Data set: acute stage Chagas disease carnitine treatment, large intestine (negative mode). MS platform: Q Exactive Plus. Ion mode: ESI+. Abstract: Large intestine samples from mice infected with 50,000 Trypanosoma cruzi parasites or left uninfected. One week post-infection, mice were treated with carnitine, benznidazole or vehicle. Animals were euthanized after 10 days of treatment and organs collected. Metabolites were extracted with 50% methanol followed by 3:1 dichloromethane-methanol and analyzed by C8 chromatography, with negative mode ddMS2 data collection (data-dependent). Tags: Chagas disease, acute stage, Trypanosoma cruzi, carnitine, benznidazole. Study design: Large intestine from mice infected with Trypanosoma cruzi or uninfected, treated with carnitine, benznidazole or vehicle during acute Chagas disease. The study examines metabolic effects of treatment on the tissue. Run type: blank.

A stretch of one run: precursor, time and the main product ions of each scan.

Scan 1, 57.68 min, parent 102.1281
56.965 100
58.066 1
60.045 2
60.081 2
61.008 10
70.013 34
72.081 1
74.097 2
79.018 46
84.081 1
88.024 8
102.128 13

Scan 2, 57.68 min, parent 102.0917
56.965 100
58.066 2
60.045 2
60.081 2
61.008 5
70.013 39
72.081 2
74.061 1
74.097 3
79.018 47
84.081 2
88.023 7
97.992 1
102.092 6

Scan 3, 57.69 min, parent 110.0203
68.994 4
69.045 6
72.938 5
77.999 46
83.061 2
87.004 100
90.948 3
92.050 1
93.045 2
96.010 4
110.020 4

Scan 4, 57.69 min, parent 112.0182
56.965 3
68.008 2
69.045 8
70.066 5
79.997 12
84.081 3
88.004 7
89.002 100
94.040 3
95.024 22
95.061 2
98.007 23
101.011 2
112.018 7

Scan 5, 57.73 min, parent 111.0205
56.965 7
60.045 5
68.008 1
70.066 3
78.999 15
79.018 6
83.061 2
87.004 1
88.005 100
97.010 20
98.962 1
100.014 1
111.020 4

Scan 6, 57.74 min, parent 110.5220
56.965 6
60.045 4
69.045 6
72.938 3
77.999 24
78.999 11
79.018 5
83.061 3
87.004 51
88.005 100
90.948 2
96.010 3
97.010 18
99.014 2

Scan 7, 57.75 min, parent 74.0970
56.050 42
57.034 17
57.045 3
57.070 1
70.066 1
74.097 100

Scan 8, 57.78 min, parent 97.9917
56.050 3
56.965 100
57.045 4
70.066 6
80.050 1

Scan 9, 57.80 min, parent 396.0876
62.982 19
71.053 3
104.009 12
104.992 45
132.987 16
144.040 13
172.034 8
198.050 2
216.024 40
268.079 3
286.089 7
318.056 3
336.066 100
396.086 59

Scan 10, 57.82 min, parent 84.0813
55.055 2
56.050 22
57.053 1
57.070 1
67.055 2
69.058 1
82.065 1
84.081 100

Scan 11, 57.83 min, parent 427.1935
54.946 3
64.978 3
152.013 2
167.135 3
195.062 4
237.109 16
281.098 3
299.108 8
323.145 12
427.193 100

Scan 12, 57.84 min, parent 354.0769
56.965 3
62.982 14
64.978 3
72.081 3
104.008 8
104.992 22
132.987 93
146.019 11
172.034 3
216.023 15
226.068 10
244.078 35
336.066 24
354.076 100

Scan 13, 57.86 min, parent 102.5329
52.962 2
56.965 100
59.007 2
59.061 13
61.008 5
70.013 38
72.081 3
74.061 2
74.097 4
79.018 50
88.023 9

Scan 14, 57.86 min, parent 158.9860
56.965 14
58.961 43
76.933 55
90.977 35
94.944 16
97.992 51
115.047 12
116.002 37
117.960 100
117.998 11
134.012 14
135.970 12
136.008 12
158.986 12

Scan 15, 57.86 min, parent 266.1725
56.965 16
64.978 3
203.065 3
225.043 3
243.053 6
243.089 3
266.171 100

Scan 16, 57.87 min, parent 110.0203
68.994 2
69.045 8
72.937 4
77.999 53
87.004 100
90.948 3
93.045 2
96.010 4
99.014 2
110.020 5

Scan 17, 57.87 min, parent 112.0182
56.965 2
68.008 2
69.045 7
70.066 5
79.997 12
84.081 3
88.004 5
89.002 100
94.040 3
95.024 20
95.061 3
98.007 22
101.012 2
112.018 5

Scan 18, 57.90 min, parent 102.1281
56.965 100
58.066 2
60.081 1
61.008 7
70.013 40
72.081 1
74.097 3
79.018 41
84.081 1
85.029 1
88.024 8
102.128 15

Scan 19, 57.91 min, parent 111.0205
56.965 11
60.045 5
78.999 15
79.018 6
83.061 3
88.005 100
97.010 19
111.020 4

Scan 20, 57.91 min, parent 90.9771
55.978 10
65.039 12
71.999 11
73.078 13
73.085 100
83.062 11
84.105 12

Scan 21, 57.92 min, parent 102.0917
56.965 100
58.066 1
60.081 1
61.008 9
70.013 42
72.081 1
74.060 2
74.097 1
79.018 49
81.912 1
84.081 1
85.029 1
88.023 8
102.092 5

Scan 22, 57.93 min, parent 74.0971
56.050 41
57.034 17
57.045 4
57.071 1
70.066 1
74.097 100

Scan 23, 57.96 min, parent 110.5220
56.965 7
60.045 4
69.045 6
72.938 3
77.999 25
78.999 14
79.018 7
83.061 3
87.004 49
88.005 100
90.009 2
90.948 3
96.010 3
97.010 22

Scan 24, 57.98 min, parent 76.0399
56.050 2
58.029 15
58.066 99
59.037 92
59.074 1
76.040 100

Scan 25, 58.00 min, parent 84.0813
55.055 1
56.050 24
57.053 1
57.070 1
67.055 2
69.058 1
82.066 1
84.081 100

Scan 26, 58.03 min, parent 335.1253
56.965 6
62.982 5
64.978 15
88.009 4
266.900 15
267.061 4
275.096 5
335.122 100

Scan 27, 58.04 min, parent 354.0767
62.982 15
64.978 2
72.081 2
104.008 7
104.992 22
132.987 85
144.039 2
146.019 8
172.035 2
216.025 11
226.068 9
244.078 36
336.065 26
354.076 100

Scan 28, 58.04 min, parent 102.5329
56.965 100
58.066 2
59.061 3
59.952 2
60.081 2
61.008 4
70.013 31
72.081 3
79.018 38
88.023 3

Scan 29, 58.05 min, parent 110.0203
68.994 3
69.045 7
72.937 4
77.999 52
87.004 100
90.948 3
93.045 2
96.009 5
110.020 4

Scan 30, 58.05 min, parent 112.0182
56.965 2
68.008 3
69.045 8
70.066 4
79.997 9
84.081 2
88.005 5
89.002 100
94.040 2
95.024 22
95.061 2
98.008 24
101.011 2
112.018 6

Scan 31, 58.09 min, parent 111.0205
56.965 10
57.935 1
60.045 5
70.029 1
78.999 17
79.018 4
83.061 3
88.005 100
97.010 21
98.961 1
111.020 5

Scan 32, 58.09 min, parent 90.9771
65.039 19
73.085 100
84.988 8

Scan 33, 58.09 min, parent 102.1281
56.965 100
58.066 1
61.008 8
70.013 38
79.018 43
88.023 4
102.128 14

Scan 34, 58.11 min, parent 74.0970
56.050 42
57.034 16
57.045 4
57.071 1
70.066 1
74.097 100

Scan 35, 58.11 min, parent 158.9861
56.965 12
58.961 51
76.933 55
90.977 44
94.944 15
97.992 59
116.002 43
117.960 100
117.997 11
134.012 16
135.970 12
136.008 17
139.018 12
158.986 11

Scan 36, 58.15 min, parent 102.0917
56.965 100
60.081 1
61.008 6
70.013 45
74.060 1
74.097 4
79.018 52
88.023 11
102.091 6

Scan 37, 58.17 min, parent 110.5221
56.965 7
60.045 5
69.045 6
72.938 3
77.999 28
78.999 13
79.018 7
83.061 4
87.004 47
88.005 100
90.009 2
90.948 2
97.010 21
99.014 3

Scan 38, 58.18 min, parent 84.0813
55.055 2
56.050 22
57.053 2
67.055 2
84.081 100

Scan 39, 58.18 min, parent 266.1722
56.965 6
57.070 3
59.050 3
64.978 3
76.044 3
98.097 3
124.086 2
134.032 4
160.036 3
199.064 3
225.043 4
243.053 6
243.090 6
266.172 100

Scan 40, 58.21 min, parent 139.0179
56.965 100
81.045 3
97.040 3
97.992 15
100.958 3
104.082 3
108.126 3
111.091 3
116.002 3
121.039 6

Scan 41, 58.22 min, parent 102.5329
56.965 100
58.066 2
59.061 9
60.081 2
61.008 4
70.013 30
70.027 5
70.030 4
74.097 2
79.018 37
87.992 2
88.024 4

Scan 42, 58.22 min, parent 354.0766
62.982 16
64.978 3
72.081 3
104.008 9
104.993 22
132.987 85
146.019 16
172.034 7
206.039 3
216.024 17
226.069 10
244.078 40
336.066 22
354.076 100

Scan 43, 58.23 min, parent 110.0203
68.050 2
68.994 2
69.045 11
72.938 3
77.999 52
87.004 100
90.008 2
90.948 2
96.010 4
110.020 5

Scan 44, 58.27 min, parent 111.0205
56.965 9
60.045 4
68.008 1
78.999 14
79.018 5
83.061 2
87.004 1
88.005 100
97.010 16
111.020 3

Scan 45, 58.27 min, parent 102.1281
56.965 100
60.045 1
61.008 7
70.013 38
72.081 2
74.097 2
79.018 42
84.081 1
88.023 7
102.128 14

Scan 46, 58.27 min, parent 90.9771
56.966 11
65.039 22
70.082 43
73.085 100

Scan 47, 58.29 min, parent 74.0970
56.050 43
57.034 17
57.045 4
57.070 1
70.066 1
74.097 100

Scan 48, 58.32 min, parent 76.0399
58.029 14
58.066 100
59.037 80
59.074 1
71.607 2
76.040 94

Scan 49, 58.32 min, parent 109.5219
67.055 2
68.050 3
69.045 11
72.938 4
77.002 2
77.999 53
82.066 4
83.061 2
86.007 3
87.004 100
90.948 4
92.050 2
96.010 4
98.014 2

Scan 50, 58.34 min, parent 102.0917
56.965 100
58.066 2
60.081 2
61.008 9
70.013 38
72.081 2
74.060 1
74.097 2
79.018 45
88.024 9
91.028 1
102.091 6

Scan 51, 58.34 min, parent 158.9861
56.965 13
58.961 45
76.933 54
90.977 38
94.944 12
97.992 56
115.047 12
116.002 45
117.960 100
134.012 15
135.970 11
136.008 16
139.018 11
158.986 11

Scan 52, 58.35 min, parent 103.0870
56.965 99
58.961 19
59.061 100
68.012 6
70.013 19
71.011 9
79.018 18
80.016 9
80.035 6
82.023 5
85.076 5
86.060 6
88.023 4
100.024 5

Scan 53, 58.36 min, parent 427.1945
64.965 2
64.978 4
87.990 2
148.992 3
195.063 3
213.073 10
237.109 10
273.789 2
281.097 4
299.110 5
323.145 15
417.015 3
417.816 3
427.193 100

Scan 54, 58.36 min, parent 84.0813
55.055 2
56.050 22
57.053 1
67.055 1
82.066 1
84.081 100

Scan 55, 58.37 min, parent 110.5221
56.965 7
57.935 2
60.045 4
68.050 2
69.045 6
70.066 2
72.938 3
77.999 25
78.999 17
79.018 5
83.061 4
87.004 49
88.005 100
97.010 19

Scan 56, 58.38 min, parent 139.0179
53.039 2
56.965 100
71.057 3
97.991 13
121.040 7

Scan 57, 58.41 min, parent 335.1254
62.982 6
64.978 10
76.014 4
216.922 5
229.762 4
266.899 20
271.159 5
274.748 5
335.123 100

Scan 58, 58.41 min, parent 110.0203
68.994 2
69.045 9
72.938 4
77.999 53
82.066 1
87.004 100
90.009 1
90.948 3
92.050 2
96.009 4
110.020 5

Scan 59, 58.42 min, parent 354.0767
62.982 13
64.978 3
72.081 2
88.998 3
104.008 9
104.992 19
132.987 86
146.019 12
172.035 3
216.025 15
226.068 8
244.078 35
336.066 24
354.076 100

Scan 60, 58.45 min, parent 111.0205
56.965 7
60.045 3
70.066 1
78.999 14
79.018 5
83.061 2
88.005 100
97.010 20
98.962 1
111.020 5
